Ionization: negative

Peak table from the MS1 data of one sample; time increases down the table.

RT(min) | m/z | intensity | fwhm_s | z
18.52 | 206.918 | 4.1e0 | 5 | -
18.52 | 806.571 | 2.0e0 | 6 | -
18.52 | 581.668 | 2.0e0 | 4 | -
18.53 | 262.859 | 2.5e1 | 4 | -
18.53 | 533.711 | 7.1e0 | 6 | -
18.53 | 178.841 | 5.1e0 | 6 | -
18.54 | 234.918 | 7.3e0 | 4 | -
18.54 | 156.884 | 6.1e0 | 4 | -
18.54 | 716.625 | 5.1e0 | 4 | -
18.54 | 116.927 | 1.4e1 | 12 | -
18.54 | 608.629 | 2.0e0 | 5 | -
18.55 | 421.803 | 5.1e0 | 4 | -
18.56 | 146.937 | 3.5e1 | 21 | -
18.57 | 469.772 | 1.3e1 | 5 | -
18.57 | 115.923 | 3.0e0 | 5 | -
18.58 | 332.784 | 2.2e0 | 5 | -
18.59 | 156.893 | 7.1e0 | 7 | -
18.59 | 138.907 | 3.0e0 | 4 | -
18.59 | 627.613 | 2.0e0 | 4 | -
18.60 | 142.897 | 3.0e0 | 5 | -
18.60 | 112.984 | 3.0e0 | 4 | -
18.60 | 263.865 | 2.4e1 | 8 | -
18.60 | 134.876 | 2.0e0 | 3 | -
18.61 | 160.887 | 8.1e0 | 5 | -
18.62 | 230.858 | 5.1e0 | 3 | -
18.62 | 193.896 | 3.0e0 | 4 | -
18.62 | 178.908 | 2.0e0 | 6 | -
18.63 | 173.869 | 2.7e1 | 19 | -
18.63 | 159.889 | 8.1e0 | 5 | -
18.64 | 171.878 | 4.4e0 | 6 | -
18.64 | 603.695 | 2.0e0 | 5 | -
18.65 | 352.856 | 1.3e1 | 6 | -
18.65 | 118.993 | 1.1e1 | 4 | -
18.65 | 103.916 | 1.0e1 | 9 | -
18.65 | 340.861 | 3.0e0 | 3 | -
18.65 | 144.865 | 3.0e0 | 4 | -
18.65 | 367.843 | 3.0e0 | 5 | -
18.66 | 190.925 | 3.3e1 | 7 | -
18.66 | 420.791 | 7.1e0 | 6 | -
18.66 | 229.011 | 5.1e0 | 8 | -
